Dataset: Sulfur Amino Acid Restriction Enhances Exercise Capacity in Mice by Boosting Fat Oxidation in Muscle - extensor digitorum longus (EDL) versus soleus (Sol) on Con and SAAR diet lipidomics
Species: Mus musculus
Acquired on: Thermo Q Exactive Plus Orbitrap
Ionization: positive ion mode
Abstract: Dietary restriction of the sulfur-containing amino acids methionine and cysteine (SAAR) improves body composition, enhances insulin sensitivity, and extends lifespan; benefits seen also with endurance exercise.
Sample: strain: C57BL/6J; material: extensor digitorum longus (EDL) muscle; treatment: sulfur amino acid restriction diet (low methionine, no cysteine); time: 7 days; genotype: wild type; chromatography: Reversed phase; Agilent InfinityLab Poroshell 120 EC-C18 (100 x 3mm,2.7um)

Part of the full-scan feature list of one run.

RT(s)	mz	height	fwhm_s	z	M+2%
774	828.553	1.2e7	15	1	-
776	752.520	2.1e6	18	1	-
777	712.469	7.1e6	10	1	11
777	794.547	2.0e6	8	1	-
779	836.542	1.1e7	15	1	13
781	718.537	4.3e6	14	1	12
783	703.574	3.7e7	15	1	10
785	804.553	1.7e8	12	1	14
787	665.655	2.6e7	12	1	10
787	826.534	1.0e7	12	1	-
787	695.443	4.8e6	10	1	10
787	736.491	3.6e6	12	1	10
788	780.553	3.7e7	24	1	-
788	802.536	2.6e6	19	1	-
788	613.271	2.0e6	11	1	-
790	786.506	4.5e6	14	1	15
792	685.624	1.1e8	12	1	12
792	784.728	1.0e7	12	1	22
792	707.604	9.5e6	12	1	12
792	728.519	7.7e6	12	1	-
792	772.728	7.6e6	12	1	14
792	758.712	6.7e6	12	1	13
792	702.649	5.3e6	12	1	11
792	667.612	5.2e6	12	1	14
792	730.681	4.7e6	12	1	13
792	743.677	3.0e6	12	1	13
792	802.740	2.1e6	14	1	16
794	706.537	1.1e8	14	1	11
795	531.408	1.3e7	11	1	6
797	756.553	5.5e7	21	1	12
797	421.284	6.6e6	10	1	4
799	792.553	2.2e7	11	1	14
799	762.506	1.9e7	11	1	12
799	744.553	6.4e6	12	1	12
799	878.569	5.4e6	11	1	-
801	854.569	6.2e6	13	1	17
802	768.553	4.1e6	13	1	11
802	729.590	3.8e6	14	1	10
804	830.569	1.3e8	13	1	15
804	852.550	5.4e6	13	1	-
806	782.568	3.4e7	14	1	12
810	732.554	2.8e8	14	1	11
810	390.336	1.9e7	11	1	3
810	754.535	1.3e7	14	1	-
810	538.556	2.3e6	11	1	9
813	818.568	1.1e7	11	1	14
813	836.521	4.1e6	11	1	16
813	550.628	3.3e6	11	1	9
813	717.591	2.9e6	14	1	11
815	880.584	6.0e6	11	1	17
816	794.569	5.4e6	10	1	13
816	770.569	3.1e6	10	1	11
816	812.522	2.2e6	10	1	-
817	788.522	4.8e7	8	1	14
817	833.587	6.4e6	8	1	6
817	632.276	2.9e6	7	1	-
817	810.503	2.0e6	7	1	-
819	720.554	9.2e6	10	1	10
822	828.550	1.2e7	19	1	-
824	806.570	1.0e9	15	1	-
824	807.301	2.1e6	14	1	-
827	810.577	3.5e6	12	1	-
830	758.569	2.3e8	17	1	12
830	838.536	5.0e6	14	1	16
831	782.569	2.3e8	14	1	-
834	804.553	2.8e6	11	1	-
835	983.874	1.8e7	14	1	23
838	832.584	9.4e7	11	1	-
838	746.569	9.0e6	12	1	11
840	835.593	2.8e6	11	-	-
841	808.583	2.4e8	14	1	14
841	786.504	2.4e6	12	1	-
842	764.522	1.3e8	12	1	13
842	731.606	6.2e7	14	1	11
842	830.566	4.6e6	14	1	-
844	713.655	2.8e6	12	1	16
845	716.522	3.6e6	12	1	9
847	740.522	6.9e6	12	1	10
847	454.108	4.7e6	10	1	59
847	641.303	4.1e6	11	1	4
848	784.584	7.9e7	19	1	13
848	772.527	4.6e6	11	1	12
849	734.570	2.0e8	12	1	11
849	756.551	4.1e6	11	1	-
852	790.539	1.0e8	11	1	14
852	536.165	2.1e7	10	1	25
852	772.584	6.1e6	17	1	15
853	790.570	5.1e7	11	1	-
853	820.584	2.4e7	12	1	14
853	535.436	1.1e7	10	1	7
853	812.519	2.0e6	11	1	11
856	766.537	1.5e7	11	1	12
856	796.584	5.7e6	14	1	13
856	766.572	4.9e6	12	1	12
856	742.538	4.6e6	11	1	9
856	742.575	3.5e6	12	1	5
858	840.553	8.5e6	11	1	17
860	760.586	4.8e8	14	1	12
862	782.566	1.4e7	18	1	-
866	816.589	3.3e6	12	1	-
